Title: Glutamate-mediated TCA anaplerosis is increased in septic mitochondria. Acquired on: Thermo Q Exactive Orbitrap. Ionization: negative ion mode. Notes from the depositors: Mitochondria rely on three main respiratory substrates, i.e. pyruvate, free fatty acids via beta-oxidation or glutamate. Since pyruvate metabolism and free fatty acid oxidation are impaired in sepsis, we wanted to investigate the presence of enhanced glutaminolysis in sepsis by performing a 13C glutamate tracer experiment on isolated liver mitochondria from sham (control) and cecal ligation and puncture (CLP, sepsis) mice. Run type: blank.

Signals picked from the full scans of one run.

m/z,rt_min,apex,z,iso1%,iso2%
393.296,31.53,2.7e5,-,-,-
554.447,31.53,2.5e5,1,38,-
580.498,31.53,1.8e5,-,-,-
425.376,31.54,1.4e6,1,24,-
400.287,31.54,4.6e5,1,31,-
285.244,31.54,2.3e5,-,-,-
598.518,31.54,1.2e5,-,-,-
407.312,31.55,1.5e5,-,-,-
346.287,31.56,6.2e5,-,-,-
454.298,31.56,1.6e5,-,-,-
471.382,31.56,1.6e5,-,-,-
485.434,31.57,4.1e5,1,31,-
543.459,31.57,1.7e5,-,-,-
485.397,31.57,1.7e5,-,-,-
482.434,31.57,1.3e5,-,-,-
531.476,31.58,3.6e5,-,-,-
606.523,31.58,2.6e5,-,-,-
349.287,31.58,1.8e5,-,-,-
613.537,31.58,1.6e5,-,-,-
593.511,31.58,1.3e5,-,-,-
496.414,31.59,2.8e5,1,35,-
393.296,31.59,2.6e5,-,-,-
251.202,31.60,3.2e5,-,-,-
353.282,31.60,1.7e5,-,-,-
682.574,31.60,1.3e5,-,-,-
770.504,31.61,1.7e5,-,-,-
439.392,31.63,1.5e5,-,-,-
532.479,31.63,1.3e5,-,-,-
742.539,31.64,1.4e5,-,-,-
371.318,31.65,5.9e5,1,24,-
407.311,31.65,1.5e5,-,-,-
558.450,31.66,3.8e5,-,-,-
500.408,31.66,1.2e5,-,-,-
539.481,31.67,2.8e5,-,-,-
472.309,31.68,1.5e5,-,-,-
275.202,31.68,1.4e5,-,-,-
125.097,31.69,7.6e5,-,-,-
509.395,31.69,5.9e5,1,29,-
266.213,31.69,5.2e5,1,14,-
313.239,31.69,3.6e5,-,-,-
381.248,31.69,2.5e5,-,-,-
313.276,31.69,1.3e5,-,-,-
274.218,31.69,1.3e5,-,-,-
759.664,31.70,8.2e5,1,44,-
773.679,31.70,5.2e5,1,52,13
393.295,31.70,2.0e5,-,-,-
698.296,31.70,1.4e5,-,-,-
352.286,31.70,1.2e5,-,-,-
559.454,31.70,1.2e5,-,-,-
731.120,31.71,1.4e5,-,-,-
269.249,31.72,2.6e6,1,17,-
873.748,31.72,4.8e5,1,56,-
299.260,31.72,3.3e5,-,-,-
831.702,31.72,2.3e5,1,52,-
469.403,31.72,1.6e5,-,-,-
300.255,31.72,1.3e5,-,-,-
671.100,31.73,1.7e6,1,55,38
417.335,31.73,5.1e5,1,24,-
283.276,31.73,1.2e6,1,16,-
707.076,31.73,1.7e5,-,-,-
343.297,31.73,1.6e5,-,-,-
527.481,31.74,2.8e5,1,29,-
391.276,31.74,1.8e5,-,-,-
346.287,31.77,4.7e5,-,-,-
415.319,31.77,3.0e5,-,-,-
494.434,31.77,2.7e5,1,39,-
355.297,31.78,1.4e6,-,-,-
303.234,31.78,1.2e6,1,25,-
554.456,31.78,4.3e5,1,38,-
441.205,31.78,4.1e5,1,32,-
393.296,31.80,2.3e5,-,-,-
356.301,31.81,3.4e5,-,-,-
610.481,31.82,1.6e5,-,-,-
239.202,31.83,8.9e5,1,17,-
815.561,31.83,1.7e5,-,-,-
346.287,31.84,5.0e5,-,-,-
495.379,31.84,2.8e5,1,33,-
393.295,31.84,2.2e5,-,-,-
817.687,31.84,1.6e5,-,-,-
584.539,31.84,1.2e5,-,-,-
745.649,31.85,5.2e5,1,50,-
859.732,31.85,2.6e5,1,70,-
569.547,31.85,1.4e5,-,-,-
469.422,31.85,1.3e5,-,-,-
240.234,31.86,1.7e6,1,18,-
528.440,31.86,5.0e5,-,-,-
759.500,31.86,3.0e5,-,-,-
111.082,31.86,2.1e5,-,-,-
309.187,31.87,4.9e5,1,22,-
371.329,31.87,4.1e5,1,30,-
338.271,31.87,2.1e5,-,-,-
213.075,31.87,1.6e5,-,-,-
415.355,31.88,4.1e5,-,-,-
841.499,31.88,1.9e5,-,-,-
690.579,31.88,1.5e5,-,-,-
224.029,31.88,1.4e5,-,-,-
285.256,31.88,1.2e5,-,-,-
568.544,31.89,4.2e5,-,-,-
527.445,31.89,3.1e5,1,25,47
424.381,31.89,2.5e5,-,-,-
570.442,31.89,1.4e5,-,-,-
762.506,31.89,1.3e5,-,-,-
252.359,31.90,2.3e6,-,-,-
336.375,31.90,1.9e6,1,19,-
594.486,31.90,1.4e6,1,37,8
586.647,31.90,1.0e6,1,35,-
223.029,31.90,9.5e5,-,-,-
335.369,31.90,4.1e5,-,-,-
418.379,31.90,2.7e5,-,-,-
723.831,31.90,1.8e5,1,50,-
508.745,31.90,1.4e5,-,-,-
658.686,31.90,1.4e5,-,-,-
531.414,31.90,1.2e5,-,-,-
782.496,31.91,1.2e6,1,49,-
239.060,31.91,7.1e5,-,-,-
600.663,31.91,5.3e5,1,43,-
700.732,31.91,4.0e5,1,42,-
165.041,31.91,3.8e5,-,-,-
509.751,31.91,3.1e5,1,28,-
504.395,31.91,2.9e5,-,-,-
251.353,31.91,2.4e5,-,-,-
585.641,31.91,2.3e5,-,-,-
314.393,31.91,2.2e5,-,-,-
149.010,31.91,1.6e5,-,-,-
308.380,31.91,1.3e5,-,-,-
789.840,31.91,1.3e5,-,-,-
599.657,31.91,1.2e5,-,-,-
455.267,31.91,1.2e5,-,-,-
416.359,31.91,1.2e5,-,-,-
758.496,31.92,7.0e5,-,-,-
778.513,31.92,3.0e5,-,-,-
746.512,31.94,2.0e5,-,-,-
283.276,31.95,1.3e6,1,19,-
779.516,31.95,1.7e5,-,-,-
343.297,31.95,1.5e5,-,-,-
801.710,31.97,1.3e5,-,-,-
468.419,31.98,4.0e5,-,-,-
469.439,31.99,1.3e6,1,33,-
815.725,31.99,1.5e5,-,-,-
915.793,31.99,1.5e5,-,-,-
241.218,32.00,1.4e6,1,15,-
541.460,32.01,2.5e5,1,32,-
808.511,32.02,5.7e5,1,74,-
773.533,32.04,3.1e5,-,-,-
327.255,32.04,1.4e5,-,-,-
528.476,32.04,2.8e6,1,32,6
673.563,32.04,2.5e5,1,44,-
785.516,32.04,1.6e5,-,-,-
696.662,32.04,1.5e5,1,45,-
391.209,32.04,1.3e5,-,-,-
215.075,32.04,1.2e5,-,-,-
309.206,32.05,1.0e6,1,19,-
408.397,32.05,7.1e5,-,-,-
559.478,32.05,4.3e5,1,36,-
573.494,32.05,2.4e5,1,38,-
393.296,32.05,2.3e5,-,-,-
789.546,32.05,1.9e5,-,-,-
213.075,32.05,1.6e5,-,-,-
346.287,32.06,6.4e5,-,-,-
504.432,32.06,5.1e5,1,29,41
355.286,32.06,1.7e5,-,-,-
487.405,32.06,1.6e5,-,-,-
404.312,32.06,1.4e5,-,-,-
223.083,32.06,1.3e5,-,-,-
450.279,32.07,3.0e5,-,-,-
738.507,32.07,2.8e5,-,-,-
455.387,32.07,1.4e5,-,-,-
511.450,32.08,6.5e5,1,34,-
556.471,32.08,4.3e5,-,-,-
468.455,32.08,2.4e5,-,-,-
440.340,32.08,2.3e5,-,-,-
393.296,32.08,2.3e5,-,-,-
409.400,32.08,2.0e5,-,-,-
407.312,32.08,1.8e5,-,-,-
413.295,32.08,1.6e5,-,-,-
499.449,32.08,1.2e5,-,-,-
866.588,32.09,5.4e5,-,-,-
784.513,32.10,3.1e5,-,-,-
760.513,32.10,3.1e5,-,-,-
540.476,32.10,2.1e5,-,-,-
325.312,32.10,1.3e5,-,-,-
497.434,32.10,1.3e5,-,-,-
448.319,32.11,1.1e6,1,28,-
469.403,32.11,5.4e5,1,37,-
606.523,32.11,2.3e5,-,-,-
345.243,32.11,1.9e5,-,-,-
557.475,32.11,1.5e5,-,-,-
198.187,32.11,1.4e5,-,-,-
621.522,32.11,1.3e5,-,-,-
424.275,32.12,2.0e5,-,-,-
415.355,32.13,1.2e6,1,22,-
346.287,32.13,6.2e5,-,-,-
459.328,32.13,2.6e5,-,-,-
355.334,32.13,1.4e5,-,-,-
600.533,32.13,1.4e5,-,-,-
187.098,32.13,1.3e5,-,-,-
391.311,32.13,1.3e5,-,-,-
417.335,32.14,1.7e6,1,22,-
339.302,32.14,6.5e5,1,25,-
708.497,32.14,1.5e5,-,-,-
